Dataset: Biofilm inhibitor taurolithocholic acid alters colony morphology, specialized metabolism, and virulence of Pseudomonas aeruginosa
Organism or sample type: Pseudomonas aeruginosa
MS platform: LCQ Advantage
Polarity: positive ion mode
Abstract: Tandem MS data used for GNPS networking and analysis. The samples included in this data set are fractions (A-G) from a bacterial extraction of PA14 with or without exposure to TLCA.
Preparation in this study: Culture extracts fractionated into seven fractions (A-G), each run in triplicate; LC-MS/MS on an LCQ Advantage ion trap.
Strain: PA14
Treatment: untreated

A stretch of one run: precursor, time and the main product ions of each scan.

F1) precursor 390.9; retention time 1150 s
MAJOR, over 20%:
148.9 166.7 260.4 278.6

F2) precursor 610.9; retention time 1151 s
MAJOR, over 20%:
298.8 354.8 355.7 386.2
MINOR, up to 20%:
266.7 284.7 285.6 297.7 299.5 370.8 372.7 387.3 576.7 608.6

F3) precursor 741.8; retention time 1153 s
MAJOR, over 20%:
322.4 443.0 482.8 539.0 569.5 570.9 583.1 594.4 667.0 695.5
MINOR, up to 20%:
659.9

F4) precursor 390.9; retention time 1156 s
MAJOR, over 20%:
148.9 166.7 260.4 278.7
MINOR, up to 20%:
180.5

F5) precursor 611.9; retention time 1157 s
MAJOR, over 20%:
298.7 354.8 355.9 356.8 386.3 388.5 609.9 611.9
MINOR, up to 20%:
238.5 268.9 284.6 285.5 297.8 300.5 371.0 374.5 387.2 420.6

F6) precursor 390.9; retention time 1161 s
MAJOR, over 20%:
148.9 166.7 278.7
MINOR, up to 20%:
162.8 260.4 277.8

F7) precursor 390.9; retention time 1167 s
MAJOR, over 20%:
148.9 166.7 278.7
MINOR, up to 20%:
162.8 260.4

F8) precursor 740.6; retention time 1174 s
MAJOR, over 20%:
318.6 582.1 660.4 695.3 702.1 722.4 724.6 738.9
MINOR, up to 20%:
191.4 334.0 644.6

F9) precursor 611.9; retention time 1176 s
MAJOR, over 20%:
298.6 354.8 355.8 356.7
MINOR, up to 20%:
249.2 254.6 266.8 268.8 270.9 284.7 286.7 372.6 386.6 387.4 388.4 576.3 578.7 611.7

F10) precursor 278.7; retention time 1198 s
MAJOR, over 20%:
148.9 204.4
MINOR, up to 20%:
166.4 222.8 232.7 236.5 278.4

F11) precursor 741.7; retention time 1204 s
MAJOR, over 20%:
660.7 741.4
MINOR, up to 20%:
460.9 548.5 549.5 565.2 574.3 629.5 635.9 646.0 654.8 659.6 661.7 668.2 688.0 694.8 695.9

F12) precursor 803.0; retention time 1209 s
MAJOR, over 20%:
643.9 664.9 710.8 752.6 770.5
MINOR, up to 20%:
400.4 413.1 783.7

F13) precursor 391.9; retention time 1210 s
MAJOR, over 20%:
148.9 166.7 260.5 278.7
MINOR, up to 20%:
150.0 180.6 259.7

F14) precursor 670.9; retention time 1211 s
MAJOR, over 20%:
540.3 575.3 590.1 616.1
MINOR, up to 20%:
624.7

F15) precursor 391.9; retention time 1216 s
MAJOR, over 20%:
148.9 166.7 260.4 278.7
MINOR, up to 20%:
112.5 149.9 259.5

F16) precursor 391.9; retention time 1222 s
MAJOR, over 20%:
148.9 166.7 260.3 278.6
MINOR, up to 20%:
180.7

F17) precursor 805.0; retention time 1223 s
MAJOR, over 20%:
413.1 414.0
MINOR, up to 20%:
430.8 645.7 759.0 783.1

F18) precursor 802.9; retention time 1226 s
MAJOR, over 20%:
387.7 412.7 757.3 757.9 803.2
MINOR, up to 20%:
413.4 491.2 666.4 672.8 775.2 784.1

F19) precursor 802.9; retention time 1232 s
MAJOR, over 20%:
766.1 771.1 784.9
MINOR, up to 20%:
351.6 392.9 690.0

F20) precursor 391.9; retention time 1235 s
MAJOR, over 20%:
148.9 166.7 260.4 278.6
MINOR, up to 20%:
112.5 279.7

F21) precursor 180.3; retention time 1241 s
MAJOR, over 20%:
162.6 179.9
MINOR, up to 20%:
121.0 134.9 148.3 166.9

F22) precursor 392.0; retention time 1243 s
MAJOR, over 20%:
148.9 166.7 260.5 278.7
MINOR, up to 20%:
112.5 166.1 259.7 278.0 279.7

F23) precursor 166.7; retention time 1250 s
MAJOR, over 20%:
106.9 134.7 148.8 152.5 166.4
MINOR, up to 20%:
98.6 119.6 120.4 133.8 138.8

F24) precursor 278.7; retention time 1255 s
MAJOR, over 20%:
148.9 204.5 222.5
MINOR, up to 20%:
166.6 202.1 203.4 242.7 246.9

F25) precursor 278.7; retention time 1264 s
MAJOR, over 20%:
148.9 204.4
MINOR, up to 20%:
149.8 163.0 166.6 180.7 203.7 220.8 222.3 278.8

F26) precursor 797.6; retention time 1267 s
MAJOR, over 20%:
775.4
MINOR, up to 20%:
428.7 686.0 711.6 779.9 797.3

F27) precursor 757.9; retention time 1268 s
MAJOR, over 20%:
282.5 298.4 358.3 428.7 502.7
MINOR, up to 20%:
238.5 248.9 266.7 280.7 312.6 344.2 355.8 372.4 386.4 414.7 446.4 486.0 757.5

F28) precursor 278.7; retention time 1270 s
MAJOR, over 20%:
148.9 166.6 204.5
MINOR, up to 20%:
222.7 236.9 249.8 261.8

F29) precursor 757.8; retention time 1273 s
MAJOR, over 20%:
298.5 386.5 428.7 502.7
MINOR, up to 20%:
264.8 266.8 279.1 280.7 282.5 297.7 312.5 344.6 354.8 358.4 372.2 414.8 534.4 726.7

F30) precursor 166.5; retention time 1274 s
MAJOR, over 20%:
148.7
MINOR, up to 20%:
120.0 120.7 134.6 138.8 150.4 152.4 166.8

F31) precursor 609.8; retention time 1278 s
MAJOR, over 20%:
267.0 284.7 298.5 354.8 386.1
MINOR, up to 20%:
238.6 265.0 268.8 282.5 372.5 386.8 446.0 490.3 497.6 506.7

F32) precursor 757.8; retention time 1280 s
MAJOR, over 20%:
298.5 312.4 428.6 502.7
MINOR, up to 20%:
266.7 280.9 282.8 284.7 296.8 358.3 372.4 396.3 414.7 459.4 534.0 691.1 700.4 743.9

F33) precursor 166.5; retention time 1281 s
MAJOR, over 20%:
119.5 133.6 134.7 148.6 152.1 166.7
MINOR, up to 20%:
130.7 136.9 138.9 149.4 152.7 162.7

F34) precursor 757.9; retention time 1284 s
MAJOR, over 20%:
298.5 358.3 502.6
MINOR, up to 20%:
238.4 266.9 280.9 282.6 297.0 297.7 312.4 340.6 354.6 356.6 372.4 414.6 428.8 446.1

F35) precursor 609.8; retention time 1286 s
MAJOR, over 20%:
284.5 354.9 386.3
MINOR, up to 20%:
238.3 268.7 296.8 298.4 299.0 314.0 316.2 358.5 386.9 414.4 482.8 486.8 488.8 505.4 591.9

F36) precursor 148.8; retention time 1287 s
MAJOR, over 20%:
116.6 134.6 148.8
MINOR, up to 20%:
84.5 101.9 111.8 115.4 134.0

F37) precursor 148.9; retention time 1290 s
MAJOR, over 20%:
116.6 149.0
MINOR, up to 20%:
119.8 130.5 134.5

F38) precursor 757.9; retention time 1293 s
MAJOR, over 20%:
298.4 312.4 358.4 414.8 502.5
MINOR, up to 20%:
264.9 266.7 280.9 282.6 344.4 373.8 389.9 390.5 428.8 534.5 676.1 676.9 688.9

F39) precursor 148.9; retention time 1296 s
MAJOR, over 20%:
116.6 148.7
MINOR, up to 20%:
72.8 104.8 106.8 115.9 133.9 134.5

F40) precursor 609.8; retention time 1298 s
MAJOR, over 20%:
284.7 354.8
MINOR, up to 20%:
238.5 298.7 356.5 372.5 386.3

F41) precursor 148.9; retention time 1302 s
MAJOR, over 20%:
116.6 148.8
MINOR, up to 20%:
72.8 90.7 92.8 119.6 120.4 134.6

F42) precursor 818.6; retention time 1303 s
MAJOR, over 20%:
250.0 294.7 358.6 398.9 673.4 722.6 792.0 801.4

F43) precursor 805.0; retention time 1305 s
MAJOR, over 20%:
413.0 414.0
MINOR, up to 20%:
424.1

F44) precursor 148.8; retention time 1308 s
MAJOR, over 20%:
116.5 134.3 148.8
MINOR, up to 20%:
72.6 120.7 129.6

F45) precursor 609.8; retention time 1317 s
MAJOR, over 20%:
238.3 284.7 354.7 386.4
MINOR, up to 20%:
240.8 268.9 298.5 301.4 357.7 414.8 488.2 576.4 610.0

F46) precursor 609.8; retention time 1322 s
MAJOR, over 20%:
284.6 354.7 386.4
MINOR, up to 20%:
238.9 252.6 268.7 298.6 358.4 370.5 372.4 385.7 563.2 576.7 592.6

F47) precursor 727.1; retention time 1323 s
MAJOR, over 20%:
681.2 712.4 727.2
MINOR, up to 20%:
475.7 565.6 615.2 646.9 673.0 687.8 702.4 704.2 705.9 713.4

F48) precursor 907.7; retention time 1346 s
MAJOR, over 20%:
299.5 324.9 354.8 356.0 358.3 359.4 428.1 428.8 429.7 430.6
MINOR, up to 20%:
284.6 298.4 340.9 356.9 360.5 372.7 386.4 503.9

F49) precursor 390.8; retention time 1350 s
MAJOR, over 20%:
148.9 166.7 260.3 278.7
MINOR, up to 20%:
162.9 180.5 277.9

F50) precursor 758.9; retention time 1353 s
MAJOR, over 20%:
280.9 298.4 312.7 358.6 428.8 502.7
MINOR, up to 20%:
264.7 266.8 281.7 282.6 299.4 313.4 344.6 354.6 414.6 429.7 503.8 610.4

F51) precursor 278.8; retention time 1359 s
MAJOR, over 20%:
148.8 204.5
MINOR, up to 20%:
166.7 180.7

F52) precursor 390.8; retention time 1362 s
MAJOR, over 20%:
148.9 166.7 278.7
MINOR, up to 20%:
180.5 260.4

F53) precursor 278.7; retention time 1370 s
MAJOR, over 20%:
148.8 204.5
MINOR, up to 20%:
166.7 203.6 222.9 260.5 277.0

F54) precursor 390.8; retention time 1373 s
MAJOR, over 20%:
148.9 166.7 260.4 278.6
MINOR, up to 20%:
162.9 165.9 180.5

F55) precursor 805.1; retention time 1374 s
MAJOR, over 20%:
412.6 413.2 414.0
MINOR, up to 20%:
691.8 741.5 770.8

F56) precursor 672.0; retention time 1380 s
MAJOR, over 20%:
509.5 590.1 657.6
MINOR, up to 20%:
653.9

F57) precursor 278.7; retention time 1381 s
MAJOR, over 20%:
148.9 204.0 204.6 222.6
MINOR, up to 20%:
162.7 166.7 180.5 232.7 247.8 264.4 278.8

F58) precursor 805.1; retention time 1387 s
MAJOR, over 20%:
413.0 414.0
MINOR, up to 20%:
642.3

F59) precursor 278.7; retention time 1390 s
MAJOR, over 20%:
148.8 204.5
MINOR, up to 20%:
83.8 162.8 166.7 203.5 222.7 232.7

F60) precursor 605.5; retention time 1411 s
MAJOR, over 20%:
425.7 493.1 549.3 594.9
MINOR, up to 20%:
369.6 410.2 437.1 595.9 605.2

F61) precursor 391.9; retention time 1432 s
MAJOR, over 20%:
148.9 166.6 260.4 278.7
MINOR, up to 20%:
162.9 180.7

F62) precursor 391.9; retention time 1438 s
MAJOR, over 20%:
148.9 166.7 260.4 278.7
MINOR, up to 20%:
112.6 162.9 180.6 278.0

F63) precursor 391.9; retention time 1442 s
MAJOR, over 20%:
148.9 166.7 260.4 278.7
MINOR, up to 20%:
180.6

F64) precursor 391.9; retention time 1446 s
MAJOR, over 20%:
148.9 166.7 260.3 278.7
MINOR, up to 20%:
162.9 259.2 277.9

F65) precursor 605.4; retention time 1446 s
MAJOR, over 20%:
425.7 493.1 549.2 594.9
MINOR, up to 20%:
313.4 353.9 369.7 370.4 418.6 437.3 482.9 595.9 605.1

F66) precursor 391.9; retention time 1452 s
MAJOR, over 20%:
148.9 166.7 260.3 278.7
MINOR, up to 20%:
112.5 180.6

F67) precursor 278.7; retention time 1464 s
MAJOR, over 20%:
148.9 166.6 204.5
MINOR, up to 20%:
162.9 165.8 202.7 203.4 223.0 260.6

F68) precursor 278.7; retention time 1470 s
MAJOR, over 20%:
148.8 166.4 204.5
MINOR, up to 20%:
149.5 203.2 222.8 232.9 243.0

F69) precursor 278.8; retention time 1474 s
MAJOR, over 20%:
148.8 166.6 204.5
MINOR, up to 20%:
180.7 203.6 222.8 279.0

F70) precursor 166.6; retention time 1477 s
MAJOR, over 20%:
134.6 148.8 152.4 166.7
MINOR, up to 20%:
73.5 110.6 120.1 139.2

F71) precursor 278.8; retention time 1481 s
MAJOR, over 20%:
148.9 166.6 204.5
MINOR, up to 20%:
162.9 222.7

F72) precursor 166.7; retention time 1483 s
MAJOR, over 20%:
148.9 152.3 162.8 166.6
MINOR, up to 20%:
104.8 108.8 110.3 133.9 134.6 147.5

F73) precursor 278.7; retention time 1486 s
MAJOR, over 20%:
148.8 166.5 204.5
MINOR, up to 20%:
162.8 200.1 260.8

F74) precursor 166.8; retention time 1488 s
MAJOR, over 20%:
148.8 166.6
MINOR, up to 20%:
73.6 94.9 104.9 120.7 134.6 162.5
